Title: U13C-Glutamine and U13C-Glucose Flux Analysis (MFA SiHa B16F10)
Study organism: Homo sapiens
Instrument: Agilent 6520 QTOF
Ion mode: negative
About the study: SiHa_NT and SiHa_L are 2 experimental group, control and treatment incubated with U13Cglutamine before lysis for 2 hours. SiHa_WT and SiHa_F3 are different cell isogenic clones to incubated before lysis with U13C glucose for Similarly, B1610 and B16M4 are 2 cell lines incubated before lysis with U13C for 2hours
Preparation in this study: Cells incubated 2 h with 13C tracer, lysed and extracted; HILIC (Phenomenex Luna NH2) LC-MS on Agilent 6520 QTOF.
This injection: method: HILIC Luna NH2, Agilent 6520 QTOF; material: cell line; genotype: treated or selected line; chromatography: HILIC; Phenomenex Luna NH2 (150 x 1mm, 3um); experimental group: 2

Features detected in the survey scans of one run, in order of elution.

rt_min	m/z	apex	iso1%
24.27	674.791	1.3e3	-
24.27	459.826	1.1e3	-
24.27	417.871	1.1e3	-
24.29	431.831	1.7e3	-
24.29	550.772	1.3e3	-
24.31	492.801	1.1e3	-
24.31	320.887	1.1e3	-
24.32	452.830	1.0e3	-
24.32	350.911	9.9e2	-
24.34	681.792	1.9e3	-
24.34	276.878	1.7e3	-
24.34	438.880	9.3e2	-
24.36	516.815	1.4e3	-
24.36	175.955	9.6e2	-
24.37	264.008	1.1e3	-
24.39	176.897	1.9e3	-
24.39	459.829	1.3e3	-
24.39	150.937	1.1e3	-
24.41	192.069	1.1e3	-
24.41	175.958	9.9e2	-
24.41	698.759	9.8e2	-
24.42	560.806	2.6e3	-
24.42	736.768	9.5e2	-
24.46	379.908	1.9e3	-
24.46	516.821	1.4e3	-
24.46	134.971	1.1e3	-
24.47	285.047	1.7e3	-
24.47	195.035	1.0e3	-
24.49	198.955	1.0e3	-
24.51	330.846	1.2e3	-
24.51	598.818	1.2e3	-
24.52	276.928	1.3e3	-
24.52	492.806	1.0e3	-
24.52	452.827	9.4e2	-
24.52	150.939	9.4e2	-
24.54	270.930	1.0e3	-
24.56	596.816	3.0e3	-
24.56	193.052	1.3e3	-
24.57	276.882	1.3e3	-
24.57	134.974	1.0e3	-
24.59	176.896	2.4e3	-
24.59	312.985	1.5e3	-
24.61	317.894	1.3e3	-
24.61	864.739	1.2e3	-
24.62	276.880	1.8e3	-
24.64	691.975	1.5e3	-
24.64	307.079	1.3e3	-
24.64	452.821	1.2e3	-
24.66	983.005	3.1e3	-
24.66	880.023	3.0e3	-
24.66	1030.014	1.7e3	-
24.66	516.797	1.7e3	-
24.66	726.787	1.1e3	-
24.67	516.849	1.2e3	-
24.67	392.855	1.1e3	-
24.67	212.918	1.1e3	-
24.69	742.757	1.2e3	-
24.69	544.843	1.2e3	-
24.72	604.813	1.2e3	-
24.72	514.948	1.0e3	-
24.76	285.047	1.9e3	-
24.76	374.861	1.2e3	-
24.76	598.812	1.0e3	-
24.76	698.762	1.0e3	-
24.77	176.044	1.9e3	-
24.77	432.832	1.8e3	-
24.77	561.811	1.4e3	-
24.77	134.971	1.3e3	-
24.77	684.786	1.2e3	-
24.77	576.819	1.0e3	-
24.77	839.739	9.4e2	-
24.81	233.043	1.5e3	-
24.81	613.786	1.5e3	-
24.81	317.894	1.3e3	-
24.81	176.980	1.2e3	-
24.82	374.849	1.6e3	-
24.82	276.931	1.3e3	-
24.82	330.848	1.2e3	-
24.82	362.895	1.1e3	-
24.84	654.752	9.7e2	-
24.84	192.067	9.4e2	-
24.86	195.910	2.4e3	-
24.86	358.880	2.0e3	-
24.86	208.070	1.2e3	-
24.86	733.769	1.1e3	-
24.86	313.896	1.1e3	-
24.86	320.885	1.1e3	-
24.87	270.882	2.9e3	-
24.87	516.797	1.3e3	-
24.89	330.899	1.0e3	-
24.91	350.860	2.0e3	-
24.91	538.802	9.8e2	-
24.92	544.847	1.1e3	44
24.92	449.289	1.1e3	-
24.94	392.849	1.2e3	-
24.94	459.832	1.1e3	-
24.94	623.822	1.1e3	-
24.94	175.956	1.1e3	-
24.96	699.795	1.4e3	-
24.97	734.769	2.4e3	-
24.97	417.867	1.2e3	-
24.99	637.786	2.5e3	-
24.99	550.769	1.7e3	-
24.99	521.846	1.4e3	-
24.99	196.993	1.0e3	-
25.01	254.955	1.6e3	-
25.01	561.809	1.2e3	-
25.01	212.915	1.0e3	-
25.01	381.908	9.9e2	-
25.02	452.825	1.1e3	-
25.04	134.972	1.5e3	-
25.04	275.109	1.4e3	-
25.06	762.765	1.2e3	-
25.06	522.842	1.0e3	-
25.07	657.792	2.7e3	-
25.11	340.895	1.4e3	-
25.11	177.038	1.4e3	-
25.11	320.888	1.2e3	-
25.11	865.737	9.5e2	-
25.12	195.910	2.1e3	-
25.12	699.788	1.3e3	-
25.12	192.069	1.2e3	-
25.12	698.755	1.1e3	-
25.14	582.810	9.3e2	-
25.16	198.956	9.6e2	-
25.17	176.928	2.7e3	-
25.17	176.896	2.4e3	-
25.17	150.938	1.3e3	-
25.17	176.978	1.2e3	-
25.19	442.870	2.7e3	-
25.19	595.794	2.1e3	-
25.19	516.808	1.7e3	-
25.21	639.783	2.5e3	-
25.22	270.932	9.8e2	-
25.26	233.044	1.6e3	-
25.26	674.789	1.2e3	50
25.27	212.917	1.0e3	-
25.29	674.793	1.1e3	-
25.31	491.803	1.7e3	-
25.31	176.975	1.3e3	-
25.31	255.231	1.1e3	-
25.31	330.898	9.7e2	-
25.32	314.880	2.1e3	-
25.32	502.837	2.1e3	-
25.32	174.059	2.0e3	-
25.32	332.883	1.6e3	-
25.32	614.784	1.2e3	52
25.32	330.903	1.1e3	-
25.34	195.907	2.4e3	-
25.34	374.859	1.5e3	-
25.34	330.996	1.1e3	-
25.34	562.814	1.0e3	-
25.36	276.927	1.4e3	-
25.39	640.781	2.0e3	-
25.39	492.801	1.5e3	-
25.39	195.934	1.3e3	-
25.39	195.035	1.2e3	-
25.39	285.098	1.2e3	-
25.42	312.985	1.8e3	-
25.42	674.784	1.2e3	-
25.46	516.816	1.7e3	-
25.46	286.912	1.3e3	-
25.46	350.909	1.2e3	-
25.46	433.294	1.2e3	-
25.46	701.802	1.0e3	-
25.49	116.929	1.9e3	-
25.49	838.743	1.4e3	-
25.49	449.289	1.2e3	-
25.49	514.946	9.9e2	-
25.51	254.906	2.9e3	-
25.51	459.828	1.5e3	-
25.51	264.008	1.4e3	-
25.51	392.852	1.2e3	-
25.52	270.881	2.5e3	-
25.52	275.881	2.2e3	-
25.52	551.813	1.6e3	-
25.52	348.861	1.0e3	-
25.54	374.855	1.4e3	-
25.54	597.811	1.4e3	-
25.54	255.234	1.2e3	-
25.54	134.973	1.2e3	-
25.54	330.850	1.1e3	-
25.56	373.865	1.1e3	-
25.56	562.825	1.0e3	-
25.56	252.923	9.5e2	-
25.57	176.927	2.7e3	-
25.57	275.107	1.4e3	-
25.57	285.093	1.1e3	-
25.57	708.778	1.0e3	-
25.59	786.757	1.1e3	-
25.59	417.868	1.0e3	-
25.59	452.824	1.0e3	-
25.61	597.819	1.7e3	-
25.61	561.813	1.2e3	-
25.62	138.936	2.5e3	-
25.62	655.793	2.3e3	-
25.62	598.819	1.2e3	-
25.62	208.073	1.1e3	-
25.62	285.097	1.1e3	-
25.62	690.759	9.3e2	-
25.64	260.919	2.6e3	-
25.64	705.988	1.5e3	-
25.64	330.902	1.0e3	-
25.66	314.878	2.3e3	-
25.66	276.880	1.9e3	-
25.66	345.015	9.6e2	-
25.67	350.860	1.9e3	-
25.67	276.928	1.2e3	-
25.67	307.079	1.2e3	-
25.67	544.846	9.9e2	-
25.69	350.908	9.7e2	-
25.71	175.956	1.4e3	-
25.71	195.032	1.2e3	-
25.74	332.884	1.9e3	-
25.74	308.081	1.4e3	-
25.76	312.985	1.9e3	-
25.76	193.054	1.2e3	-
25.77	254.955	1.4e3	-
25.77	285.093	1.2e3	-
25.77	296.880	1.1e3	-
25.79	314.882	2.3e3	-
25.79	614.788	1.4e3	41
25.79	176.981	1.2e3	-
25.81	374.850	1.7e3	-
25.81	168.964	1.4e3	-
25.81	726.786	1.1e3	-
25.86	176.928	2.0e3	-
25.86	593.779	1.3e3	-
25.89	786.757	1.3e3	-
25.89	195.032	1.2e3	-
25.91	553.818	2.9e3	-
25.91	459.831	1.3e3	-
25.94	350.909	1.2e3	-
25.94	428.837	1.0e3	-
25.96	654.753	9.9e2	-
25.97	630.793	1.7e3	-
25.97	196.990	9.6e2	-
25.97	508.811	9.4e2	-
25.99	478.837	2.0e3	-
25.99	538.804	1.2e3	-
26.01	438.884	9.5e2	-
26.02	332.887	1.1e3	-
26.02	176.975	1.1e3	-
26.04	176.930	2.3e3	-
26.04	392.849	1.1e3	-
26.06	330.902	1.1e3	-
26.06	150.937	1.0e3	-
26.06	659.789	9.9e2	-
26.09	317.890	1.6e3	-
26.09	736.768	1.1e3	-
26.11	595.792	2.2e3	-
26.11	195.911	1.9e3	-
26.11	254.954	1.4e3	-
26.12	176.925	2.3e3	-
26.12	374.852	1.5e3	-
26.12	716.760	1.5e3	-
26.12	683.793	1.2e3	-
26.12	674.782	9.7e2	-
26.14	295.889	1.5e3	-
26.14	597.816	1.4e3	-
26.14	521.846	1.3e3	-
26.16	137.937	2.9e3	-
26.16	658.791	2.1e3	-
26.16	452.822	1.1e3	-
26.16	838.747	1.0e3	-
26.17	177.039	1.4e3	-
26.17	555.813	1.0e3	-
26.19	198.951	1.2e3	-
26.19	698.758	1.0e3	-
26.21	699.792	1.3e3	-
26.22	374.856	1.5e3	40
26.22	561.807	1.1e3	-
26.22	417.871	1.1e3	-
26.24	459.828	1.3e3	-
26.24	733.769	1.2e3	-
26.24	561.816	1.1e3	-
26.24	839.743	1.0e3	-
26.24	293.044	9.4e2	-
26.26	320.886	1.3e3	-
26.27	613.785	1.5e3	-
26.27	614.783	1.4e3	-
26.32	285.097	1.2e3	-
26.34	734.768	2.3e3	-
26.34	630.790	1.5e3	-
26.34	708.774	1.4e3	-
26.34	264.009	1.2e3	-
26.34	177.037	1.2e3	-
26.34	390.962	9.4e2	-
26.36	812.747	1.2e3	-
26.36	193.056	1.1e3	-
26.36	168.962	1.0e3	-
26.36	654.748	1.0e3	-
26.37	674.787	1.2e3	-
26.37	331.000	9.4e2	-
26.39	554.817	2.2e3	-
26.39	672.753	1.5e3	-
26.39	255.233	9.4e2	-
26.41	339.897	3.0e3	-
26.41	717.757	9.3e2	-
26.42	340.892	1.3e3	-
26.42	559.809	1.3e3	-
26.42	134.973	1.1e3	-
26.42	733.761	9.6e2	-
26.42	198.951	9.5e2	-
26.44	537.807	2.0e3	-
26.46	176.894	2.0e3	-
26.46	630.796	1.6e3	-
26.47	330.905	1.0e3	-
26.49	516.797	1.5e3	-
26.49	459.831	1.3e3	-
26.49	177.038	1.3e3	-
26.49	701.797	1.2e3	68
26.49	699.790	1.1e3	-
26.51	276.929	1.3e3	-
26.51	690.763	1.2e3	-
26.52	400.862	1.7e3	-
26.52	134.972	1.2e3	-
26.52	538.806	1.1e3	-
26.54	596.812	3.1e3	-
26.54	265.003	1.0e3	-
26.56	210.917	2.5e3	-
26.56	314.880	2.1e3	-
26.56	356.994	1.6e3	-
26.57	175.958	1.1e3	-
26.57	198.954	1.1e3	-
26.59	551.816	1.7e3	-
26.59	621.824	1.3e3	-
26.59	804.765	1.0e3	-
26.59	362.897	9.9e2	-
26.62	307.077	1.0e3	-
26.62	417.875	9.8e2	-
26.64	285.045	2.1e3	-
26.64	276.880	2.0e3	-
26.64	683.790	1.5e3	-
26.64	330.901	9.7e2	-
26.66	270.884	1.7e3	-
26.66	270.933	1.1e3	-
26.67	880.021	3.1e3	-
26.67	195.913	1.8e3	-
26.67	691.975	1.7e3	-
26.67	319.888	1.6e3	-
26.67	254.956	1.4e3	-
26.67	168.964	1.3e3	-
26.67	1030.012	1.3e3	-
26.67	598.821	1.1e3	-
26.67	141.016	1.0e3	-
26.69	436.969	2.2e3	-
26.69	176.896	2.1e3	-
26.69	514.946	1.1e3	-
26.69	559.808	1.1e3	-
26.69	193.054	9.7e2	-
26.71	612.785	3.3e3	-
26.71	260.921	2.5e3	-
26.72	350.862	1.3e3	-
26.72	374.860	1.2e3	-
26.72	786.754	9.7e2	-
26.74	674.787	1.0e3	-
26.76	630.790	1.6e3	-
26.76	195.031	1.4e3	-
26.76	177.039	1.2e3	-
26.76	628.747	9.4e2	-
26.77	308.080	9.3e2	-
26.79	317.893	1.3e3	-
26.79	288.912	1.0e3	-
26.81	432.833	2.1e3	-
26.81	270.883	1.5e3	-
26.81	434.971	1.4e3	-
26.81	195.935	1.1e3	-
26.82	431.835	2.4e3	-
26.82	264.008	1.3e3	-
26.84	339.895	2.4e3	-
26.84	550.768	2.1e3	-
26.84	210.920	1.9e3	-
26.87	295.892	1.4e3	-
26.87	459.302	1.2e3	-
26.89	374.854	1.1e3	-
26.89	402.192	1.1e3	-
26.89	476.294	9.6e2	-
26.89	254.958	9.5e2	-
26.91	195.909	1.8e3	-
26.91	551.795	9.7e2	-
26.92	574.305	1.0e3	-
26.92	296.887	9.6e2	-
26.96	460.277	9.6e2	-
26.97	574.313	1.1e3	-
26.99	192.906	1.4e3	-
26.99	669.376	1.2e3	-
26.99	390.964	1.2e3	-
26.99	592.326	1.0e3	-
26.99	651.358	1.0e3	-
27.01	304.168	1.3e3	-
27.01	645.355	1.2e3	-
27.01	729.386	1.0e3	-
27.01	626.335	9.9e2	-
27.02	312.987	3.1e3	-
27.02	285.048	2.6e3	-
27.02	657.355	1.0e3	-
27.02	682.366	9.9e2	-
27.04	474.285	1.1e3	-
27.04	685.373	1.0e3	-
